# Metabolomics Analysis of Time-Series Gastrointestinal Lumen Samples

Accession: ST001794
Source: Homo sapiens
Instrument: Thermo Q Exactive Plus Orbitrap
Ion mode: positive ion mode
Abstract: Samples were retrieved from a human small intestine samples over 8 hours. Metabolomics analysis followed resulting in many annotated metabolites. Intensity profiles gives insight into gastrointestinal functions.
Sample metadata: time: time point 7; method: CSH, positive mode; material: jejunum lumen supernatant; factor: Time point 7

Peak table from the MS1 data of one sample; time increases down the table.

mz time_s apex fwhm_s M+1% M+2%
532.4746 265 5.1e5 3 39 -
476.4115 265 4.2e5 3 31 -
442.3554 265 2.3e5 3 - -
518.4588 265 6.0e5 3 35 -
575.5057 265 4.2e5 4 34 -
852.5634 265 3.7e5 4 50 -
857.5195 265 1.8e5 3 53 -
835.5360 265 1.6e5 4 - -
879.5008 265 1.4e5 4 - -
198.1967 265 1.2e5 4 - -
178.1346 265 1.2e5 3 - -
196.1806 266 1.7e5 13 - -
214.1166 266 1.3e5 4 - -
258.1508 266 1.1e5 7 - -
810.5758 266 1.6e5 3 47 -
692.5251 267 3.7e5 4 45 -
772.5513 267 2.1e5 3 76 -
731.5964 267 2.0e5 3 52 -
622.4827 267 1.4e5 4 - -
498.9027 267 1.0e5 3 - -
548.4694 267 2.7e5 12 40 -
494.4132 267 1.7e5 15 - -
441.3355 267 2.2e5 3 - -
424.8982 267 1.9e5 13 - -
196.1206 267 9.8e4 21 - -
534.4537 268 3.8e5 5 35 -
457.3095 268 1.5e5 3 - -
252.0467 268 1.2e5 6 - -
430.9153 268 4.7e5 44 9 -
352.8990 268 2.7e5 44 - -
472.9039 268 2.2e5 11 - -
430.2452 268 1.9e5 9 - -
196.1620 268 1.7e5 29 - -
485.3043 268 1.3e5 5 - -
608.8790 268 1.3e5 10 - -
173.0792 268 1.1e5 4 - -
214.1430 269 1.8e5 4 - -
214.0646 269 1.4e5 4 - -
464.1457 269 1.4e5 5 - -
164.1369 270 1.1e5 7 - -
159.0271 270 1.1e5 3 - -
530.8624 270 1.0e5 3 - -
429.2417 270 6.0e5 10 - -
217.1056 270 1.7e5 5 - -
478.8455 270 9.6e4 2 - -
445.1217 270 9.5e4 3 - -
718.5408 271 5.8e5 4 42 -
462.1483 271 4.6e5 5 45 -
198.1775 271 2.9e5 8 - -
689.5610 271 2.4e5 4 40 -
740.5224 271 1.5e5 2 51 -
414.8698 271 1.2e5 7 - -
397.3808 271 1.0e5 4 - -
214.0302 271 5.0e5 4 - -
762.5048 271 1.2e5 3 - -
688.5532 271 1.1e5 2 - -
243.2440 272 1.0e5 6 - -
158.0200 272 9.9e4 4 - -
570.5496 273 1.0e5 4 - -
696.5434 273 4.7e5 6 48 -
804.5221 273 1.8e5 3 26 -
552.5005 273 1.0e5 2 - -
534.4900 273 1.1e5 3 - -
808.5722 274 1.1e5 2 - -
144.9827 274 1.0e5 4 - -
198.1965 274 1.3e5 3 - -
140.9980 275 9.5e4 8 - -
618.5151 275 4.0e5 3 36 -
632.5310 275 2.3e5 3 - -
214.1130 275 1.7e5 6 - -
576.4683 276 4.0e5 4 42 -
214.0612 276 1.2e5 4 - -
422.3281 276 1.5e5 5 - -
214.0353 277 5.8e5 5 - -
214.1504 277 5.2e5 5 - -
744.5568 277 3.5e5 7 44 -
140.9976 277 1.1e5 7 - -
178.1234 278 1.3e5 4 - -
214.0291 278 2.6e5 4 - -
294.9401 278 2.1e5 45 - -
780.5569 278 1.5e5 4 - -
782.5526 278 1.1e5 3 - -
180.1026 279 1.4e5 8 - -
734.5804 279 1.3e5 2 - -
354.8960 279 9.8e4 4 - -
548.4680 279 2.6e5 4 36 -
526.4851 279 1.4e5 3 - -
315.2113 279 1.1e5 2 - -
415.2741 280 2.4e5 31 - -
534.8745 280 1.5e5 10 - -
258.1508 280 1.1e5 17 - -
318.2418 280 2.1e5 20 - -
252.0467 280 1.4e5 7 - -
198.1964 280 1.4e5 6 - -
239.2256 280 1.4e5 12 - -
569.3869 280 1.0e5 2 - -
198.1775 281 2.7e5 15 - -
158.9647 281 2.5e5 44 - -
540.8915 281 1.9e5 27 - -
755.5587 281 1.4e5 6 - -
368.3903 281 1.4e5 3 - -
214.0679 282 2.6e5 6 - -
385.3480 282 1.7e5 4 - -
488.8743 282 1.7e5 14 - -
717.5942 283 5.4e5 5 45 14
757.5614 283 1.2e5 6 - -
978.7642 284 1.7e5 6 57 -
608.8792 284 1.5e5 15 - -
196.1807 284 1.7e5 11 - -
198.1967 284 1.4e5 5 - -
214.1230 284 9.6e4 2 - -
209.2020 284 1.1e5 3 - -
466.8869 285 1.5e5 13 - -
783.5757 285 1.1e5 4 - -
214.0644 285 1.5e5 3 - -
159.0272 285 1.1e5 15 - -
173.0792 285 1.1e5 7 - -
636.4990 286 1.2e5 4 - -
812.5909 286 1.1e5 3 - -
122.0969 286 1.0e5 17 - -
214.1506 286 4.6e5 11 - -
720.5417 286 4.1e5 4 46 -
803.5465 286 2.5e5 14 48 -
983.7198 286 2.3e5 6 59 -
698.5592 286 2.0e5 3 - -
570.5114 286 1.6e5 2 - -
786.5750 286 1.3e5 4 27 -
592.4932 286 1.1e5 5 - -
810.6126 286 1.1e5 4 - -
430.2451 287 1.9e5 15 - -
196.2195 287 1.1e5 9 - -
131.1629 287 6.1e5 6 - -
196.1805 287 1.6e5 7 - -
198.1786 288 2.1e5 3 - -
124.0874 288 1.1e5 2 - -
210.0592 289 1.1e5 17 - -
725.5598 289 4.1e5 4 51 -
449.3392 289 2.4e5 24 - -
793.5471 289 1.3e5 4 - -
554.5165 289 1.2e5 3 - -
196.1209 289 1.1e5 17 - -
881.5168 290 1.7e5 3 - -
197.1682 290 1.0e5 24 - -
144.1752 290 1.8e5 6 - -
577.5215 290 2.5e5 6 38 -
854.5792 290 1.7e5 6 - -
884.6106 290 1.2e5 4 30 -
135.1021 291 6.4e5 12 13 -
436.3291 291 1.4e5 9 - -
196.1185 291 1.2e5 2 - -
214.1512 292 3.8e5 2 - -
214.0713 292 3.0e5 6 - -
252.0468 292 1.2e5 2 - -
214.1062 293 4.6e5 50 - -
862.6294 293 2.5e5 3 70 -
385.3806 293 1.0e5 6 - -
341.3178 293 1.9e5 12 - -
598.8505 293 1.1e5 2 - -
796.5101 293 9.8e4 4 - -
627.5377 294 1.7e5 4 - -
359.3283 294 1.5e5 7 - -
594.4519 294 1.3e5 3 - -
211.1944 294 1.3e5 3 - -
383.3644 294 9.8e4 3 - -
214.1443 294 4.1e5 1 - -
236.1686 294 4.0e5 7 - -
140.0686 294 2.6e5 2 - -
828.5558 294 1.0e5 4 - -
228.1971 294 1.0e5 10 - -
214.0348 295 6.4e5 3 - -
214.1096 295 2.6e5 19 - -
214.0680 295 1.8e5 5 - -
346.8823 295 1.4e5 6 - -
220.0519 295 1.3e5 6 - -
312.2546 295 1.0e5 4 - -
686.5509 295 2.1e5 4 48 -
130.1617 295 1.3e5 6 - -
909.5481 295 1.3e5 3 - -
280.2647 296 6.4e5 17 16 -
399.3634 296 5.5e5 3 33 -
729.5943 296 5.3e5 3 59 17
755.5598 296 4.3e5 3 - -
140.0687 296 4.1e5 3 - -
282.2803 296 4.0e5 8 19 7
776.5830 296 3.8e5 4 42 -
728.5231 296 3.6e5 4 36 -
705.5557 296 3.3e5 3 - -
551.5056 296 2.8e5 3 - -
757.5607 296 2.6e5 4 - -
677.5105 296 2.6e5 2 - -
655.5290 296 2.2e5 3 - -
536.5058 296 2.2e5 4 - -
480.3974 296 2.0e5 23 - -
904.5942 296 2.0e5 4 40 -
614.4111 296 1.8e5 2 - -
554.5165 296 1.8e5 4 - -
366.3747 296 1.6e5 4 - -
304.1800 296 1.5e5 2 - -
297.2619 296 1.5e5 4 - -
381.2995 296 1.4e5 3 - -
